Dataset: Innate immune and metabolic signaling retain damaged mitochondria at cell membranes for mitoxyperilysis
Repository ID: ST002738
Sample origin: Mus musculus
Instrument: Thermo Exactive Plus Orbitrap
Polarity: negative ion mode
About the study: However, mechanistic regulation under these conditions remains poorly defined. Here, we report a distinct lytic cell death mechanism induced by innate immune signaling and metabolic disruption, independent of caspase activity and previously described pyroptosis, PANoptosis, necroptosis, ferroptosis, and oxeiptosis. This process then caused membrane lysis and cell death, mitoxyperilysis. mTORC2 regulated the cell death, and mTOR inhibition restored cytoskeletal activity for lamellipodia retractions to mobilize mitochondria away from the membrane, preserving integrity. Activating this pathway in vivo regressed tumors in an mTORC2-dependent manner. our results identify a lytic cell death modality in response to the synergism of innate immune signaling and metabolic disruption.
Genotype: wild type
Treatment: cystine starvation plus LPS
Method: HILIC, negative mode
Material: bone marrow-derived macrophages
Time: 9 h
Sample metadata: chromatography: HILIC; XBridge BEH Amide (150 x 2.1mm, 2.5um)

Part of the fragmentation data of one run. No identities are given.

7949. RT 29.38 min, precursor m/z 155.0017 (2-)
```
57.607 : 22%;
59.013 : 100%;
64.316 : 22%;
69.740 : 22%;
72.992 : 29%;
74.041 : 23%;
84.045 : 30%;
99.557 : 25%;
106.123 : 25%;
119.168 : 25%;
132.438 : 23%;
137.002 : 23%;
150.279 : 26%;
172.957 : 47%
```

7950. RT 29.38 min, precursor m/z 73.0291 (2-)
```
50.379 : 1%;
52.003 : 1%;
63.083 : 1%;
64.667 : 1%;
69.723 : 1%;
70.171 : 1%;
73.029 : 100%
```

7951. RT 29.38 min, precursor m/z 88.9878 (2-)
```
50.519 : 3%;
59.013 : 100%;
60.993 : 30%;
61.464 : 3%;
63.988 : 4%;
64.834 : 4%;
66.703 : 3%;
71.490 : 3%;
76.005 : 3%;
79.720 : 4%;
88.988 : 21%;
91.617 : 4%
```

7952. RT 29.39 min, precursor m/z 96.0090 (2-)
```
52.019 : 53%;
52.123 : 6%;
54.175 : 4%;
54.741 : 5%;
68.014 : 50%;
73.225 : 6%;
76.668 : 5%;
77.969 : 55%;
93.313 : 5%;
96.009 : 100%;
102.176 : 6%
```

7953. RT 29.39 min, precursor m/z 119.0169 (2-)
```
59.013 : 2%;
60.974 : 2%;
73.029 : 3%;
74.113 : 1%;
75.008 : 1%;
75.033 : 2%;
76.970 : 37%;
87.727 : 1%;
94.981 : 14%;
97.816 : 1%;
99.401 : 1%;
101.006 : 2%;
110.333 : 1%;
119.017 : 100%
```

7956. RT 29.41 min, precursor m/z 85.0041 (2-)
```
50.726 : 1%;
53.509 : 1%;
56.082 : 1%;
56.579 : 1%;
57.993 : 8%;
58.247 : 1%;
60.696 : 1%;
67.386 : 1%;
71.461 : 1%;
85.004 : 100%;
88.978 : 1%
```

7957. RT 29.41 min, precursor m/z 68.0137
```
50.003 : 57%;
65.998 : 4%;
68.014 : 100%
```

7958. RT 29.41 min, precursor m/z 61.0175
```
60.988 : 6%;
60.993 : 3%;
61.018 : 100%
```

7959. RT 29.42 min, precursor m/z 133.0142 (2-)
```
59.013 : 3%;
71.013 : 42%;
72.993 : 11%;
89.024 : 8%;
115.004 : 100%;
133.014 : 43%
```

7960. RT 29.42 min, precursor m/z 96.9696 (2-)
```
78.959 : 100%;
96.970 : 19%
```

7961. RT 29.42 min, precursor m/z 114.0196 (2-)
```
52.019 : 11%;
72.009 : 3%;
72.993 : 16%;
96.009 : 100%;
114.020 : 17%
```

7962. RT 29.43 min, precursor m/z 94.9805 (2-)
```
68.014 : 2%;
76.970 : 100%;
94.981 : 56%
```

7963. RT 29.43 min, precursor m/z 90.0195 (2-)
```
58.389 : 34%;
61.734 : 34%;
63.885 : 33%;
64.687 : 38%;
67.986 : 36%;
74.644 : 33%;
86.258 : 35%;
88.416 : 32%;
90.020 : 100%;
93.709 : 41%;
107.564 : 40%
```

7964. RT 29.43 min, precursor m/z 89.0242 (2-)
```
50.214 : 4%;
52.389 : 4%;
59.013 : 100%;
59.649 : 4%;
60.993 : 50%;
67.709 : 5%;
89.024 : 89%;
95.622 : 4%;
95.677 : 5%;
96.703 : 4%
```

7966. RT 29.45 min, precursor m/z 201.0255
```
59.013 : 100%;
157.036 : 9%;
159.015 : 3%;
201.026 : 6%
```

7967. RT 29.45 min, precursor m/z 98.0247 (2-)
```
50.268 : 1%;
52.815 : 1%;
60.786 : 1%;
60.795 : 1%;
68.740 : 1%;
71.013 : 1%;
74.459 : 1%;
89.462 : 1%;
91.126 : 1%;
91.634 : 1%;
98.025 : 100%
```

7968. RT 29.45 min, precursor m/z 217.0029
```
59.013 : 100%;
156.999 : 7%;
174.993 : 41%;
217.003 : 8%
```

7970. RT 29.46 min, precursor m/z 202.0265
```
59.013 : 100%;
60.017 : 12%;
158.036 : 6%;
160.016 : 3%;
202.027 : 6%
```

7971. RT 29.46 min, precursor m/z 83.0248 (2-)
```
52.911 : 3%;
65.014 : 7%;
65.998 : 3%;
74.830 : 3%;
75.798 : 3%;
77.819 : 3%;
79.268 : 3%;
83.025 : 100%;
87.969 : 3%;
96.177 : 3%;
97.507 : 3%
```

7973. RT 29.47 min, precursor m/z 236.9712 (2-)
```
59.013 : 27%;
152.971 : 3%;
176.971 : 19%;
194.982 : 100%
```

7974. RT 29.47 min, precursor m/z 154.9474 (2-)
```
65.703 : 1%;
67.167 : 1%;
72.993 : 1%;
84.045 : 2%;
90.015 : 1%;
109.915 : 1%;
113.061 : 1%;
125.013 : 1%;
126.543 : 1%;
134.558 : 1%;
154.947 : 100%;
157.878 : 1%;
164.232 : 1%;
172.958 : 6%
```

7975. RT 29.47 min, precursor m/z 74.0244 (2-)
```
51.985 : 3%;
54.688 : 3%;
57.993 : 62%;
58.005 : 8%;
59.013 : 3%;
60.318 : 3%;
65.172 : 3%;
65.479 : 3%;
65.504 : 3%;
65.923 : 3%;
69.997 : 4%;
74.024 : 100%;
86.008 : 3%;
92.295 : 3%
```

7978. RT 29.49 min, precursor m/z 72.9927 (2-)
```
52.945 : 1%;
54.946 : 1%;
55.249 : 1%;
58.446 : 1%;
59.447 : 1%;
60.337 : 1%;
62.702 : 1%;
62.861 : 1%;
63.545 : 1%;
65.961 : 1%;
70.499 : 1%;
72.993 : 100%;
85.900 : 1%
```

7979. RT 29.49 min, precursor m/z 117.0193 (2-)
```
73.029 : 100%;
99.009 : 10%;
117.019 : 28%
```

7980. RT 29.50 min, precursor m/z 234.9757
```
59.013 : 100%;
131.973 : 7%;
175.963 : 6%
```

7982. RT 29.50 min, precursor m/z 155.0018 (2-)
```
53.035 : 16%;
53.434 : 13%;
59.013 : 64%;
68.814 : 16%;
70.368 : 15%;
74.024 : 19%;
76.970 : 16%;
77.414 : 15%;
77.957 : 13%;
84.045 : 18%;
84.132 : 14%;
88.632 : 14%;
109.121 : 15%;
172.958 : 100%
```

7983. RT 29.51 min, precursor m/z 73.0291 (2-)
```
52.983 : 1%;
61.423 : 1%;
65.279 : 1%;
73.029 : 100%;
74.936 : 1%;
75.635 : 1%;
80.783 : 1%
```

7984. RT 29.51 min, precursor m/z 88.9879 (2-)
```
55.575 : 4%;
59.013 : 100%;
60.993 : 47%;
64.744 : 4%;
65.816 : 4%;
70.124 : 5%;
73.066 : 4%;
74.346 : 5%;
79.428 : 4%;
85.982 : 4%;
88.988 : 20%;
98.108 : 5%;
101.484 : 5%;
104.939 : 4%
```

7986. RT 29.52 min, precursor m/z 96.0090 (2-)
```
52.019 : 33%;
53.898 : 5%;
57.735 : 5%;
60.571 : 5%;
68.014 : 40%;
77.969 : 50%;
78.967 : 7%;
84.784 : 6%;
96.009 : 100%;
105.512 : 5%;
109.703 : 6%;
112.079 : 5%;
112.498 : 5%
```

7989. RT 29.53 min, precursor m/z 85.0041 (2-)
```
52.103 : 1%;
56.366 : 1%;
57.993 : 10%;
68.001 : 1%;
71.001 : 1%;
75.797 : 1%;
75.908 : 1%;
85.004 : 100%;
89.472 : 1%;
92.208 : 1%;
92.211 : 1%;
102.888 : 1%;
104.199 : 1%;
104.203 : 1%
```

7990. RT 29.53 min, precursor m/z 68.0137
```
50.003 : 57%;
65.998 : 3%;
68.014 : 100%
```

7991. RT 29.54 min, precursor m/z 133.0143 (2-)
```
59.013 : 3%;
71.013 : 51%;
72.993 : 11%;
89.024 : 8%;
115.004 : 100%;
133.014 : 44%
```

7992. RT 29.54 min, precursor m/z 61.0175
```
60.988 : 7%;
60.993 : 3%;
61.018 : 100%
```

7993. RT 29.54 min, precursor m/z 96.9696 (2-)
```
78.959 : 100%;
96.970 : 18%
```

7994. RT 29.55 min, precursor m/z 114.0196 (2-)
```
52.019 : 9%;
68.014 : 2%;
72.009 : 8%;
72.993 : 21%;
96.009 : 100%;
114.020 : 12%
```

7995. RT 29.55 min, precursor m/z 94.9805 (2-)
```
76.970 : 100%;
94.981 : 55%
```

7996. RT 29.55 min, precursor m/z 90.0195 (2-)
```
51.747 : 15%;
55.141 : 17%;
57.100 : 16%;
74.061 : 18%;
87.650 : 17%;
90.020 : 100%;
93.036 : 17%
```

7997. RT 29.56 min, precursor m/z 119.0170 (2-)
```
59.013 : 1%;
60.975 : 3%;
73.029 : 2%;
75.008 : 7%;
75.033 : 1%;
76.970 : 37%;
80.853 : 1%;
90.718 : 1%;
92.014 : 1%;
94.980 : 13%;
101.006 : 2%;
110.878 : 1%;
117.001 : 2%;
119.017 : 100%
```

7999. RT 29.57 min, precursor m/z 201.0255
```
59.013 : 100%;
157.036 : 8%;
159.015 : 3%;
201.026 : 7%
```

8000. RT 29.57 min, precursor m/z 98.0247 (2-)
```
50.646 : 1%;
50.679 : 1%;
57.622 : 1%;
71.013 : 1%;
74.653 : 1%;
78.203 : 1%;
90.996 : 1%;
98.025 : 100%;
102.781 : 1%;
104.752 : 1%;
116.208 : 1%;
116.647 : 1%
```

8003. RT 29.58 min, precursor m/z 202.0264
```
59.013 : 100%;
60.017 : 14%;
158.036 : 6%;
160.016 : 2%;
202.027 : 6%
```

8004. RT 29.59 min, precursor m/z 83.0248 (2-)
```
50.142 : 2%;
52.307 : 2%;
54.951 : 2%;
65.014 : 14%;
68.001 : 4%;
79.489 : 3%;
81.071 : 3%;
83.025 : 100%;
86.340 : 3%;
87.977 : 3%
```

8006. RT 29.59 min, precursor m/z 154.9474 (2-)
```
54.867 : 1%;
58.837 : 1%;
59.013 : 6%;
59.356 : 1%;
62.854 : 1%;
72.414 : 1%;
75.803 : 1%;
77.132 : 1%;
80.791 : 1%;
86.851 : 1%;
92.745 : 1%;
154.947 : 100%;
159.975 : 1%;
172.958 : 8%
```

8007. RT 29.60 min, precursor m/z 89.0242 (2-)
```
54.755 : 4%;
56.488 : 4%;
59.013 : 100%;
60.730 : 4%;
60.993 : 46%;
79.518 : 4%;
84.075 : 4%;
84.846 : 4%;
89.024 : 79%;
95.246 : 4%
```

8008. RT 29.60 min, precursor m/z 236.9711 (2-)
```
59.013 : 29%;
133.968 : 2%;
134.961 : 2%;
152.971 : 3%;
176.971 : 18%;
194.982 : 100%
```

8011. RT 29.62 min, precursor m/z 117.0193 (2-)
```
73.029 : 100%;
99.009 : 9%;
117.019 : 23%
```

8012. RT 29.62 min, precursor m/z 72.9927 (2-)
```
56.210 : 1%;
57.544 : 1%;
65.277 : 1%;
66.764 : 1%;
70.690 : 1%;
72.993 : 100%;
84.775 : 1%
```

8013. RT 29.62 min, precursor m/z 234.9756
```
59.013 : 100%;
131.973 : 11%;
175.963 : 6%
```

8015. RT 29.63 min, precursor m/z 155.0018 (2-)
```
50.552 : 13%;
59.013 : 53%;
61.711 : 11%;
62.866 : 12%;
72.993 : 14%;
74.238 : 12%;
100.326 : 13%;
111.020 : 13%;
111.444 : 12%;
112.388 : 15%;
123.293 : 12%;
136.968 : 12%;
158.128 : 20%;
172.958 : 100%
```

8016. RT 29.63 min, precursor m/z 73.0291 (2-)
```
50.682 : 1%;
51.178 : 1%;
54.953 : 1%;
55.276 : 1%;
63.483 : 1%;
69.820 : 1%;
73.029 : 100%;
78.510 : 1%
```

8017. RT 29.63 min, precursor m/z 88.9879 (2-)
```
53.660 : 4%;
56.022 : 4%;
59.013 : 100%;
60.993 : 43%;
60.994 : 5%;
68.615 : 4%;
69.204 : 4%;
70.072 : 4%;
72.835 : 5%;
79.739 : 4%;
80.799 : 4%;
83.590 : 4%;
88.988 : 21%;
105.963 : 5%
```

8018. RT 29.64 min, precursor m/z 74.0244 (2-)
```
57.993 : 49%;
58.005 : 12%;
60.297 : 2%;
62.851 : 2%;
74.024 : 100%;
82.932 : 3%;
83.145 : 2%;
83.508 : 3%;
94.836 : 2%
```

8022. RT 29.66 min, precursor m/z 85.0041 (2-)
```
54.061 : 1%;
56.490 : 1%;
57.993 : 12%;
58.670 : 1%;
61.004 : 1%;
68.001 : 1%;
69.856 : 1%;
71.300 : 1%;
82.708 : 1%;
85.004 : 100%;
89.205 : 1%;
96.897 : 1%;
99.164 : 1%
```

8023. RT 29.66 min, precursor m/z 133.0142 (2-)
```
59.013 : 3%;
71.013 : 39%;
72.993 : 9%;
76.970 : 2%;
89.024 : 7%;
115.004 : 100%;
133.014 : 40%
```

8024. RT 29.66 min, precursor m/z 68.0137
```
50.003 : 62%;
65.998 : 3%;
68.014 : 100%
```

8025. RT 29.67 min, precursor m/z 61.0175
```
60.988 : 7%;
60.993 : 4%;
61.018 : 100%
```

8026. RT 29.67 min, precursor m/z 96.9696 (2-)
```
78.959 : 100%;
96.970 : 19%
```

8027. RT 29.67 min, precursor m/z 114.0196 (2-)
```
52.019 : 16%;
72.009 : 4%;
72.993 : 22%;
96.009 : 100%;
114.020 : 10%
```

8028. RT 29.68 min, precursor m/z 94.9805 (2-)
```
68.014 : 2%;
76.970 : 100%;
94.981 : 55%
```

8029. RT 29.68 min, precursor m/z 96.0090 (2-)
```
50.003 : 5%;
52.019 : 27%;
53.192 : 4%;
55.734 : 4%;
65.151 : 5%;
68.014 : 33%;
69.045 : 5%;
73.306 : 5%;
77.969 : 54%;
78.571 : 5%;
89.664 : 5%;
96.009 : 100%;
101.050 : 5%;
102.247 : 4%
```
